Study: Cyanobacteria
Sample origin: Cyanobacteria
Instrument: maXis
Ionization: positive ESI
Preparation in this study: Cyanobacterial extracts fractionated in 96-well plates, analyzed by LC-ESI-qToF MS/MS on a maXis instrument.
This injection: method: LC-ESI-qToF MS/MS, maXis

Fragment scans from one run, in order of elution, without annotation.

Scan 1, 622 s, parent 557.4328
Top [>70%] at m/z 557.439.
Mid [10-30%] at m/z 203.065, 554.356, 555.398.
Low [<10%] at m/z 125.004, 162.938, 183.058, 197.977, 241.910, 309.997, 372.906, 383.367, 402.182, 447.252, 469.226, 475.205, 488.226, 554.868.

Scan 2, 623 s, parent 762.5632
Top [>70%] at m/z 226.952, 227.954, 265.248, 568.533, 586.539, 587.528.
High [30-70%] at m/z 122.101, 157.082, 252.264, 264.268, 283.283, 403.324, 537.305, 569.531, 617.298, 625.815, 760.542, 760.586.

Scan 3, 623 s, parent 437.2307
Top [>70%] at m/z 437.234.
Mid [10-30%] at m/z 434.231, 435.295.
Low [<10%] at m/z 178.994, 189.170, 232.979, 235.052, 238.911, 241.019, 252.877, 300.963, 301.205, 319.129, 320.862, 321.857, 374.263, 391.201, 407.196.

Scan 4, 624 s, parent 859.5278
Top [>70%] at m/z 859.534.
Mid [10-30%] at m/z 95.085, 226.951, 248.210, 442.301, 719.472, 756.560, 844.624, 854.598, 855.611.
Low [<10%] at m/z 348.994, 498.909, 584.820, 609.266, 631.326, 793.515, 857.528, 857.652.

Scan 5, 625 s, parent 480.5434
Top [>70%] at m/z 480.549.
Low [<10%] at m/z 142.068, 175.037, 202.142, 218.922, 226.215, 243.939, 280.264, 335.188, 356.336, 411.231, 413.278, 423.266, 439.263, 441.298, 442.306, 478.306, 478.345.

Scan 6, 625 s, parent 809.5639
Top [>70%] at m/z 809.570.
Mid [10-30%] at m/z 226.952.
Low [<10%] at m/z 129.988, 149.097, 158.025, 191.101, 197.972, 200.957, 215.086, 300.877, 301.972, 320.859, 507.334, 535.033, 540.904, 805.554, 806.596, 808.025.

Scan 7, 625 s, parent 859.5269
Top [>70%] at m/z 859.538.
Mid [10-30%] at m/z 158.971, 501.356, 631.323, 855.591, 857.696.
Low [<10%] at m/z 226.950, 280.954, 294.943, 297.941, 336.939, 357.192, 397.225, 439.288, 466.527, 591.488, 607.245, 856.604.

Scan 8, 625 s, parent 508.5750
Top [>70%] at m/z 508.581.
Low [<10%] at m/z 228.955, 255.147, 284.302, 287.147, 300.960, 309.181, 371.156, 411.156, 421.218, 439.151, 442.865, 445.351, 463.391, 506.331, 506.393, 506.514, 506.796.

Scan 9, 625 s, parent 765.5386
Top [>70%] at m/z 765.545.
Mid [10-30%] at m/z 430.908.
Low [<10%] at m/z 90.973, 145.101, 183.861, 226.957, 268.835, 325.070, 339.075, 353.899, 379.985, 389.849, 469.279, 475.322, 719.504, 728.487, 763.508, 763.584.

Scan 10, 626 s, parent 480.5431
Top [>70%] at m/z 226.947.
High [30-70%] at m/z 126.119, 210.131, 242.283, 256.296, 345.913, 441.296, 455.465, 477.232, 477.292, 478.327.
Mid [10-30%] at m/z 219.161, 265.961, 270.784, 355.226, 375.188, 444.794, 474.306.

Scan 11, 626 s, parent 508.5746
Top [>70%] at m/z 508.580.
Low [<10%] at m/z 139.143, 181.951, 226.949, 239.964, 257.304, 284.333, 302.177, 306.888, 324.895, 369.159, 374.896, 443.234, 471.109, 493.556, 497.529, 505.349, 506.566.

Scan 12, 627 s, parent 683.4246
Top [>70%] at m/z 683.434.
Mid [10-30%] at m/z 613.340.
Low [<10%] at m/z 165.170, 182.084, 215.153, 243.956, 248.210, 265.137, 298.281, 368.372, 489.366, 565.289, 584.542, 617.897, 618.431, 652.899, 679.504, 681.913.

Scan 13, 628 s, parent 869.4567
Top [>70%] at m/z 869.466.
High [30-70%] at m/z 226.946, 583.253.
Mid [10-30%] at m/z 430.907, 566.896, 584.258, 592.263, 613.486, 739.362, 740.338, 767.367, 768.375, 803.560, 840.503, 865.503, 866.513, 866.996, 867.616.

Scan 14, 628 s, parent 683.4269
Top [>70%] at m/z 683.431.
Mid [10-30%] at m/z 226.950, 260.929, 362.925, 481.912, 613.334, 681.509.
Low [<10%] at m/z 158.962, 263.128, 345.114, 348.255, 409.122, 433.159, 442.966, 465.209, 545.303, 676.549, 681.371.

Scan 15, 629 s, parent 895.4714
Top [>70%] at m/z 895.477.
High [30-70%] at m/z 583.249.
Mid [10-30%] at m/z 226.954, 242.987, 270.988, 286.980, 387.021, 480.553, 583.182, 584.254, 655.275, 669.290, 683.307, 711.332, 766.389, 807.396, 808.389, 877.472.

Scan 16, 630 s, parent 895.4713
Top [>70%] at m/z 895.480.
Mid [10-30%] at m/z 270.981, 583.247, 766.385, 807.393, 808.395, 877.468.
Low [<10%] at m/z 286.984, 387.028, 457.110, 480.549, 584.253, 585.257, 655.272, 656.279, 765.382, 795.394, 878.468.

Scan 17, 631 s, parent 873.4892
Top [>70%] at m/z 613.476, 839.494.
High [30-70%] at m/z 313.272, 353.270, 583.249, 629.473, 768.360, 803.561, 855.481, 870.465.
Mid [10-30%] at m/z 614.487, 630.479, 767.368, 840.494, 841.495, 856.491, 869.458, 871.564.

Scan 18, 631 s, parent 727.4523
Top [>70%] at m/z 727.458.
Mid [10-30%] at m/z 201.057, 226.951, 265.966, 430.105, 430.906, 479.277, 661.307, 725.394, 725.453, 725.513.
Low [<10%] at m/z 143.030, 252.869, 289.901, 371.160, 388.848, 639.402, 644.506.

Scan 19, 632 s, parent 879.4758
Top [>70%] at m/z 879.487.
Mid [10-30%] at m/z 226.950, 583.246, 584.251, 615.493, 623.238, 841.507, 876.458, 877.462.
Low [<10%] at m/z 270.983, 320.981, 341.208, 392.279, 501.300, 757.401, 815.522, 875.461, 875.694.

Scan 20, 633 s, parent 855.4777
Top [>70%] at m/z 441.296, 855.488.
High [30-70%] at m/z 629.469, 837.477, 853.594.
Mid [10-30%] at m/z 442.298, 611.460, 613.484, 614.481, 630.476, 838.486, 839.490, 840.491.
Low [<10%] at m/z 317.211, 373.232, 419.318, 755.398, 852.451.

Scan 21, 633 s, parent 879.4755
Top [>70%] at m/z 879.486.
Mid [10-30%] at m/z 583.251, 623.248.
Low [<10%] at m/z 177.115, 200.955, 226.955, 457.271, 459.307, 471.102, 480.555, 584.248, 585.257, 605.233, 614.488, 842.485, 876.512, 877.463, 877.593.

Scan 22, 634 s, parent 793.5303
Top [>70%] at m/z 793.541.
High [30-70%] at m/z 497.303.
Mid [10-30%] at m/z 192.189, 256.972, 376.240, 498.304, 538.315, 728.451, 764.999, 790.549.
Low [<10%] at m/z 177.131, 239.234, 374.164, 413.861, 527.752, 569.356, 571.779, 662.512.

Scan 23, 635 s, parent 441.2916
Top [>70%] at m/z 315.157, 438.235, 439.342.
High [30-70%] at m/z 78.107, 137.100, 143.069, 160.998, 254.992, 259.091, 315.186, 395.375, 401.269, 438.298, 438.781, 439.234, 439.279, 439.311, 439.518.

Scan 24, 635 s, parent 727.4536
Top [>70%] at m/z 727.457.
Mid [10-30%] at m/z 226.943, 321.872, 488.363, 658.378, 685.435, 725.414, 725.898.
Low [<10%] at m/z 175.129, 243.118, 355.233, 363.990, 365.148, 391.265, 475.379, 645.376, 660.362, 725.596.

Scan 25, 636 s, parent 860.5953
Top [>70%] at m/z 441.297.
High [30-70%] at m/z 442.299.
Mid [10-30%] at m/z 839.493.
Low [<10%] at m/z 417.280, 443.304, 522.595, 613.478, 614.483, 630.475, 793.532, 794.535, 796.041, 840.506, 841.513, 857.496, 857.655, 858.495, 858.677.

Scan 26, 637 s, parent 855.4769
Top [>70%] at m/z 441.297.
Mid [10-30%] at m/z 442.301, 611.462, 629.477, 837.477, 839.490, 840.499, 855.482.
Low [<10%] at m/z 299.202, 317.208, 353.269, 391.250, 613.482, 614.480, 630.478, 631.510, 755.398, 838.482.

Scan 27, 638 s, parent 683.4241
Top [>70%] at m/z 683.434.
Mid [10-30%] at m/z 613.336, 679.695, 681.372.
Low [<10%] at m/z 133.086, 140.065, 223.090, 363.834, 373.111, 395.373, 441.291, 491.327, 499.252, 545.058, 614.638, 616.587, 620.407, 681.414.

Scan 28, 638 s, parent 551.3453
Top [>70%] at m/z 551.352.
Mid [10-30%] at m/z 119.086, 481.264, 513.660, 549.403.
Low [<10%] at m/z 137.095, 165.165, 166.169, 169.038, 199.093, 226.224, 254.132, 282.297, 286.295, 307.101, 425.226, 465.257, 549.624.

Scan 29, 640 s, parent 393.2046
Top [>70%] at m/z 393.209.
Mid [10-30%] at m/z 390.266.
Low [<10%] at m/z 166.085, 255.056, 257.075, 257.110, 325.072, 327.195, 329.239, 345.075, 349.271, 354.368, 378.124, 391.136, 391.256, 391.353.

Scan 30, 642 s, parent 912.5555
Top [>70%] at m/z 494.565, 631.330, 683.357.
High [30-70%] at m/z 469.277, 496.567, 909.643, 909.706.
Mid [10-30%] at m/z 127.040, 201.081, 201.118, 205.124, 347.097, 430.916, 493.589, 495.562, 658.346, 823.374, 908.707.

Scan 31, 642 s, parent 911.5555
Top [>70%] at m/z 631.332.
High [30-70%] at m/z 226.955, 285.242, 494.567, 548.478, 683.353, 909.726.
Mid [10-30%] at m/z 236.177, 362.925, 430.910, 441.295, 442.291, 492.553, 495.569, 684.368, 750.502, 908.748, 909.645.

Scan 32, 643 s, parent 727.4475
Top [>70%] at m/z 727.458.
Mid [10-30%] at m/z 311.177, 441.284, 684.321, 725.892.
Low [<10%] at m/z 127.147, 214.125, 216.903, 226.949, 285.246, 317.175, 364.819, 425.297, 463.248, 498.352, 638.925, 643.419, 725.587.

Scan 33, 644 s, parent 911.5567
Top [>70%] at m/z 631.330.
High [30-70%] at m/z 226.954, 632.335, 683.358.
Mid [10-30%] at m/z 147.062, 337.271, 365.109, 405.138, 494.565, 497.363, 522.597, 684.362, 749.511, 780.594, 908.629, 909.547, 909.653, 909.777.

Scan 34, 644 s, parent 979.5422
Top [>70%] at m/z 911.569.
High [30-70%] at m/z 912.574.
Mid [10-30%] at m/z 226.950, 560.511, 631.326, 913.589.
Low [<10%] at m/z 135.107, 232.948, 363.267, 441.300, 475.035, 561.518, 562.496, 681.281, 839.477, 914.575, 977.590, 979.542.

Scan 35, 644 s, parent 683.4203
Top [>70%] at m/z 380.008, 681.877.
High [30-70%] at m/z 95.045, 177.132, 257.107, 266.185, 273.144, 299.301, 311.298, 321.860, 437.792, 539.427, 545.846, 570.650, 611.350, 613.341, 680.365, 681.423.

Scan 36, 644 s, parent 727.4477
Top [>70%] at m/z 285.243, 311.181.
High [30-70%] at m/z 121.119, 252.875, 305.180, 337.261, 380.062, 387.252, 404.154, 434.439, 481.862, 565.482, 592.805, 648.396, 685.438, 725.027, 725.397, 725.912.

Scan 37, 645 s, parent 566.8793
Top [>70%] at m/z 226.953.
High [30-70%] at m/z 337.272, 430.915, 548.473.
Mid [10-30%] at m/z 137.133, 151.988, 158.967, 184.891, 285.242, 289.159, 294.937, 296.334, 362.927, 427.237, 529.849, 547.478, 564.638, 565.369.

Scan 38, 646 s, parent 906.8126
Top [>70%] at m/z 226.950, 634.880, 903.570, 904.561.
High [30-70%] at m/z 158.967, 221.013, 285.243, 294.937, 362.932, 438.195, 441.301, 494.575, 547.473, 683.355, 702.865, 749.519, 770.838, 902.586.

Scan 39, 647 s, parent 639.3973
Top [>70%] at m/z 639.405.
Mid [10-30%] at m/z 283.261, 637.343.
Low [<10%] at m/z 165.005, 173.148, 206.160, 223.132, 228.953, 232.978, 284.272, 284.804, 302.173, 373.162, 381.307, 496.790, 507.137, 515.363, 599.279.

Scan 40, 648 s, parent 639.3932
Top [>70%] at m/z 283.261.
High [30-70%] at m/z 172.119, 173.151, 198.074, 219.104, 228.022, 229.150, 232.977, 255.237, 277.181, 310.354, 324.927, 364.931, 569.307, 591.311, 619.422, 636.417, 637.857.

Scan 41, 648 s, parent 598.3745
Top [>70%] at m/z 595.376.
High [30-70%] at m/z 596.392.
Mid [10-30%] at m/z 158.964, 177.106, 226.115, 226.951, 282.884, 299.288, 327.266, 363.947, 430.917, 566.331, 595.566, 595.884.
Low [<10%] at m/z 170.123, 274.142, 317.248, 532.405.

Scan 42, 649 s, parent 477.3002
Top [>70%] at m/z 107.963, 167.103, 256.302, 459.283.
High [30-70%] at m/z 149.021, 164.069, 209.013, 227.140, 270.972, 272.830, 280.200, 283.256, 441.281, 441.773, 474.090, 474.351, 475.114, 475.492.

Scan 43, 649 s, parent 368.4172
Top [>70%] at m/z 142.094, 301.036, 324.325, 325.330, 341.854, 351.116, 366.263.
High [30-70%] at m/z 179.089, 206.101, 256.117, 262.106, 298.243.

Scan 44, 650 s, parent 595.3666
Top [>70%] at m/z 173.080, 184.888, 525.285, 592.507.
High [30-70%] at m/z 153.052, 199.092, 235.097, 269.041, 312.328, 333.704, 356.231, 444.958, 504.382, 512.272, 547.274, 592.339, 592.618, 593.292.

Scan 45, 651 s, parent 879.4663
Top [>70%] at m/z 877.472.
High [30-70%] at m/z 583.251.
Mid [10-30%] at m/z 226.951, 301.170, 430.926, 457.276, 584.255, 841.508.
Low [<10%] at m/z 441.292, 442.294, 443.320, 455.318, 458.272, 621.237, 623.249, 834.481, 875.489, 875.650.

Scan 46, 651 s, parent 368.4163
Top [>70%] at m/z 324.325.
High [30-70%] at m/z 151.070, 184.893, 207.013, 209.125, 231.094, 232.976, 252.876, 282.283, 301.132, 301.176, 301.212, 325.323, 352.105, 366.372, 366.804.

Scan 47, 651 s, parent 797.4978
Top [>70%] at m/z 226.954, 320.864, 519.289.
High [30-70%] at m/z 90.976, 97.032, 206.941, 252.880, 369.193, 371.260, 378.266, 441.302, 660.775, 672.257, 764.929, 793.536, 794.534, 795.390, 795.553.

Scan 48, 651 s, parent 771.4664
Top [>70%] at m/z 226.951.
High [30-70%] at m/z 158.966, 362.926, 430.913, 498.908, 566.882, 589.474, 769.427.
Mid [10-30%] at m/z 165.123, 174.944, 313.270, 351.255, 504.659, 633.339, 634.887, 707.592, 736.950, 769.919.

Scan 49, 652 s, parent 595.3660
Top [>70%] at m/z 173.080, 226.946, 525.289.
High [30-70%] at m/z 172.114, 291.227, 311.705, 313.299, 344.807, 392.896, 431.183, 433.326, 508.564, 513.245, 514.287, 589.232, 592.479, 592.642, 593.387.

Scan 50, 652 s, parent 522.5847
Top [>70%] at m/z 320.862, 441.296, 456.321, 520.578.
High [30-70%] at m/z 144.932, 270.313, 283.273, 321.055, 329.202, 367.181, 442.297, 457.844, 478.303, 506.565, 508.264, 516.338, 520.334, 520.455.

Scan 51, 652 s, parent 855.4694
Top [>70%] at m/z 441.297.
Mid [10-30%] at m/z 442.296, 613.477, 614.478, 629.474, 630.473, 839.494.
Low [<10%] at m/z 174.082, 226.950, 317.208, 375.249, 430.915, 447.896, 615.500, 637.356, 840.503, 841.510, 851.600.

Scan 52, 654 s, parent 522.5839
Top [>70%] at m/z 455.317, 520.578.
High [30-70%] at m/z 133.092, 252.876, 270.318, 388.858, 441.300, 456.313.
Mid [10-30%] at m/z 226.958, 272.702, 317.937, 384.906, 430.919, 453.082, 453.165, 479.453, 485.791, 519.321.

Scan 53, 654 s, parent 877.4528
Top [>70%] at m/z 441.295, 455.312, 583.249.
High [30-70%] at m/z 442.297, 456.320, 585.255, 839.489, 840.500.
Mid [10-30%] at m/z 226.949, 308.172, 457.268, 584.258, 613.480, 614.482, 621.230, 630.477, 874.515, 875.519.

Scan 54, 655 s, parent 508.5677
Top [>70%] at m/z 441.303.
High [30-70%] at m/z 183.066, 471.096.
Mid [10-30%] at m/z 133.977, 171.061, 172.117, 183.095, 200.102, 270.310, 306.903, 355.174, 437.217, 439.295, 446.312, 453.795, 505.287, 506.317, 506.701.

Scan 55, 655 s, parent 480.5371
Top [>70%] at m/z 441.297.
Mid [10-30%] at m/z 226.952, 242.278, 277.912, 289.185, 293.163, 297.317, 315.151, 339.722, 411.276, 413.300, 434.318, 442.299, 443.307, 478.291.
Low [<10%] at m/z 185.209, 256.296, 265.964.

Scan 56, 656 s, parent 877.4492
Top [>70%] at m/z 441.298, 455.310, 456.318, 583.249, 613.481.
High [30-70%] at m/z 226.952, 283.267, 442.301, 443.310, 584.253, 614.480, 839.496, 840.498, 874.576.
Mid [10-30%] at m/z 217.101, 301.212, 522.594, 874.514.

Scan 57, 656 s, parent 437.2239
Top [>70%] at m/z 434.289, 435.280.
High [30-70%] at m/z 165.019, 226.946, 251.049, 252.871, 303.826, 315.157, 371.173, 371.718, 374.108, 390.201, 401.227, 406.958, 434.367, 434.757, 435.215, 435.479.

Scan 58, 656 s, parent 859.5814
Top [>70%] at m/z 441.294.
High [30-70%] at m/z 442.298.
Mid [10-30%] at m/z 226.957, 629.474, 630.483.
Low [<10%] at m/z 109.106, 176.908, 213.836, 243.944, 427.277, 534.393, 576.377, 580.047, 613.470, 690.891, 792.536, 855.472, 856.477.

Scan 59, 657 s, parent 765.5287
Top [>70%] at m/z 226.952, 509.309.
High [30-70%] at m/z 177.120, 218.934, 411.703, 430.906, 469.270, 483.291, 497.306, 498.306, 510.306, 763.509.
Mid [10-30%] at m/z 102.130, 262.222, 294.940, 311.193, 356.179, 763.687.

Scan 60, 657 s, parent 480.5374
Top [>70%] at m/z 441.299, 442.296.
Mid [10-30%] at m/z 149.025, 158.964, 171.009, 183.812, 221.144, 242.922, 270.308, 331.176, 342.267, 376.257, 395.164, 433.336, 443.293, 450.499, 478.247, 478.318.
